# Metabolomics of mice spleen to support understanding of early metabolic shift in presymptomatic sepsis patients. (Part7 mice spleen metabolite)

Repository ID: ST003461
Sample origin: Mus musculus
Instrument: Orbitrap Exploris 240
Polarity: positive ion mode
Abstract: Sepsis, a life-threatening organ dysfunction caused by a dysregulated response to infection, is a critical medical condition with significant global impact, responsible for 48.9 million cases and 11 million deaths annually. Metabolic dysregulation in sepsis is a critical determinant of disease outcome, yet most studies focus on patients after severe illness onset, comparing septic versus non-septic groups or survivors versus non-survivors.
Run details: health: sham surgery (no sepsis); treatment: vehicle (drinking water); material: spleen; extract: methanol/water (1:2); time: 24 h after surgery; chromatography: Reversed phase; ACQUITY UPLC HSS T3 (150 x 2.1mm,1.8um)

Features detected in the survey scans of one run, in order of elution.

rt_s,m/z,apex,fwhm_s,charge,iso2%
353,312.192,2.7e5,3,-,-
354,547.809,1.0e6,3,2,-
354,381.211,7.8e5,3,-,-
354,544.322,4.6e5,3,-,-
354,393.212,4.3e5,3,-,-
354,300.191,3.2e5,5,-,-
354,550.318,3.2e5,3,-,-
355,792.650,2.2e6,4,-,-
355,791.848,2.0e6,3,1,-
355,660.710,1.7e6,3,-,-
355,281.099,1.6e6,3,-,-
355,660.042,1.4e6,3,1,-
355,594.026,9.2e5,3,3,-
355,320.124,9.0e5,3,-,-
355,333.192,7.3e5,3,-,-
355,253.128,7.1e5,3,-,-
355,734.743,5.9e5,3,3,-
355,730.387,5.8e5,3,3,-
355,318.202,4.7e5,2,-,-
355,550.116,4.4e5,3,-,-
355,802.830,4.1e5,3,-,-
355,796.445,3.9e5,3,-,-
355,669.363,3.8e5,3,2,-
355,803.233,3.7e5,3,-,-
355,269.160,3.4e5,3,-,-
355,803.032,2.8e5,3,-,-
355,528.787,2.6e5,3,-,-
355,373.281,2.6e6,3,1,-
355,794.852,9.5e5,3,-,-
355,795.052,9.0e5,3,-,-
355,662.544,7.8e5,3,3,-
355,662.712,7.3e5,3,-,-
355,795.252,7.2e5,4,-,-
355,304.187,5.6e5,5,-,-
355,330.179,5.0e5,3,-,-
355,393.266,4.9e5,4,2,-
355,436.237,4.8e5,5,2,-
355,474.267,3.8e5,3,2,-
355,662.377,3.7e5,3,-,-
355,663.047,3.7e5,3,-,-
355,795.453,3.4e5,3,-,-
355,326.169,2.9e5,5,-,-
355,666.057,2.6e5,3,-,-
355,527.780,2.6e5,3,2,-
356,439.225,1.5e6,3,-,-
356,113.060,7.6e5,3,-,-
356,345.145,7.4e5,3,-,-
356,85.065,7.0e5,3,-,-
356,466.274,5.9e5,3,-,-
356,794.650,3.8e5,4,1,59
356,276.180,3.7e5,3,-,-
356,529.290,3.0e5,3,-,-
356,159.102,2.9e5,3,-,-
356,258.170,2.6e5,3,-,-
357,261.090,1.2e6,3,-,-
357,304.150,1.2e6,3,-,-
357,313.122,1.1e6,4,1,-
357,476.249,7.5e5,3,2,-
357,213.160,4.2e5,7,-,-
357,316.073,2.8e5,3,-,-
357,253.152,1.2e6,3,-,-
357,310.174,1.2e6,3,-,-
357,199.144,1.1e6,3,-,-
357,365.182,7.2e5,4,2,-
357,518.355,5.4e5,3,-,-
357,623.370,2.8e5,4,3,-
357,601.342,2.8e5,3,-,-
357,614.806,2.7e5,3,-,-
357,526.362,2.7e5,3,-,-
358,361.198,1.3e6,3,-,-
358,442.748,1.1e6,4,2,-
358,462.288,9.6e5,3,2,-
358,580.692,7.6e5,3,3,-
358,801.457,3.5e5,3,3,-
358,692.371,3.3e5,3,3,-
358,344.228,2.6e5,3,-,-
359,283.126,1.3e6,3,-,-
359,678.381,1.0e6,3,3,-
359,325.139,8.1e5,3,-,-
359,463.531,7.8e5,3,2,-
359,334.161,6.6e5,3,-,-
359,463.781,6.5e5,3,2,-
359,556.309,6.2e5,3,3,-
359,688.692,4.1e5,3,-,-
359,197.128,4.1e5,3,-,-
359,369.213,3.0e5,3,-,-
359,165.112,2.7e5,3,-,-
359,401.287,2.1e6,3,1,-
359,689.027,9.8e5,3,3,-
359,355.905,8.0e5,3,3,-
359,332.218,6.3e5,3,-,-
359,670.320,6.0e5,3,2,-
359,483.256,5.8e5,3,-,-
359,74.637,4.6e5,3,-,-
359,441.199,4.1e5,3,-,-
359,71.485,4.1e5,3,-,-
359,654.853,4.0e5,3,-,-
359,405.680,4.0e5,3,-,-
359,782.930,3.6e5,3,-,-
359,447.215,3.4e5,3,-,-
359,330.202,3.3e5,5,-,-
359,436.569,3.2e5,3,-,-
359,613.535,2.7e5,3,-,-
360,362.164,1.9e6,3,2,-
360,225.121,1.9e6,3,-,-
360,405.271,1.4e6,3,-,-
360,507.269,1.1e6,3,2,-
360,255.132,9.0e5,3,-,-
360,256.175,8.9e5,3,-,-
360,645.393,5.9e5,3,-,-
360,133.086,5.9e5,3,-,-
360,215.139,5.6e5,3,-,-
360,723.321,4.3e5,3,-,-
360,458.746,4.2e5,3,-,-
360,120.065,3.8e5,3,-,-
360,613.702,3.6e5,3,-,-
360,415.219,3.6e5,3,-,-
360,626.308,2.8e5,3,2,-
361,229.118,1.2e6,3,-,-
361,274.212,8.6e5,3,-,-
361,646.715,8.4e5,3,3,-
361,595.016,7.6e5,2,3,-
361,371.265,7.3e5,3,-,-
361,269.096,5.0e5,3,-,-
361,251.106,4.4e5,3,-,-
361,824.072,3.4e5,3,-,-
361,219.134,2.2e6,3,-,-
361,708.404,1.4e6,3,1,-
361,269.111,1.1e6,3,-,-
361,576.009,1.1e6,2,3,-
361,302.207,1.0e6,4,1,-
361,334.140,8.4e5,2,-,-
361,201.123,7.9e5,3,-,-
361,304.187,5.5e5,3,-,-
361,712.400,4.8e5,3,2,-
361,521.553,4.5e5,3,-,-
361,365.218,4.3e5,3,-,-
361,712.649,4.1e5,3,-,-
361,324.189,2.8e5,3,-,-
361,187.108,2.6e5,7,-,-
362,221.095,7.2e5,3,-,-
362,744.087,7.0e5,3,3,-
362,345.213,6.4e5,3,-,-
362,293.117,6.2e5,3,-,-
362,581.869,5.3e5,3,-,-
362,373.244,3.9e5,3,-,-
362,157.085,2.7e5,4,-,-
362,391.730,2.6e5,3,-,-
363,310.140,8.7e5,3,-,-
363,104.053,8.6e5,3,-,-
363,654.357,7.8e5,3,1,-
363,296.158,7.5e5,3,-,-
363,661.358,4.2e5,3,2,-
363,604.367,4.0e5,3,-,-
363,502.323,3.1e5,3,-,-
363,257.093,2.1e6,3,1,-
363,341.206,1.9e6,3,2,-
363,292.133,1.9e6,3,-,-
363,218.085,1.2e6,3,-,-
363,596.775,9.9e5,3,2,-
363,410.227,8.0e5,3,-,-
363,681.404,7.0e5,3,-,-
363,189.106,5.6e5,3,-,-
363,499.786,4.0e5,3,-,-
363,282.120,3.6e5,3,-,-
363,641.362,3.4e5,3,-,-
363,172.079,3.0e5,3,-,-
363,377.714,2.9e5,3,-,-
363,416.230,2.7e5,3,-,-
364,516.777,2.3e6,3,2,-
364,275.100,2.0e6,3,-,-
364,491.260,1.6e6,3,1,-
364,633.360,1.4e6,3,3,-
364,350.171,1.0e6,5,1,-
364,260.160,8.9e5,3,-,-
364,166.086,8.4e5,3,-,-
364,606.877,8.4e5,3,-,-
364,652.366,7.1e5,3,3,-
364,407.265,6.9e5,5,1,-
364,292.171,6.6e5,2,-,-
364,817.947,6.5e5,3,2,-
364,694.376,6.1e5,3,2,-
364,583.336,5.8e5,3,1,-
364,456.767,5.6e5,3,2,-
364,629.368,5.5e5,3,-,-
364,416.287,5.2e5,5,-,-
364,643.339,4.9e5,3,-,-
364,686.361,4.0e5,4,2,-
364,490.743,3.3e5,3,-,-
364,242.150,3.2e5,3,-,-
364,346.197,3.2e5,3,-,-
364,376.724,3.0e5,3,-,-
364,356.175,2.6e5,3,-,-
365,700.068,2.2e6,5,3,-
365,302.111,2.1e6,3,-,-
365,302.219,1.9e6,3,-,-
365,543.387,1.5e6,3,1,-
365,638.031,7.8e5,3,3,-
365,675.726,7.0e5,3,3,-
365,546.305,6.3e5,3,-,-
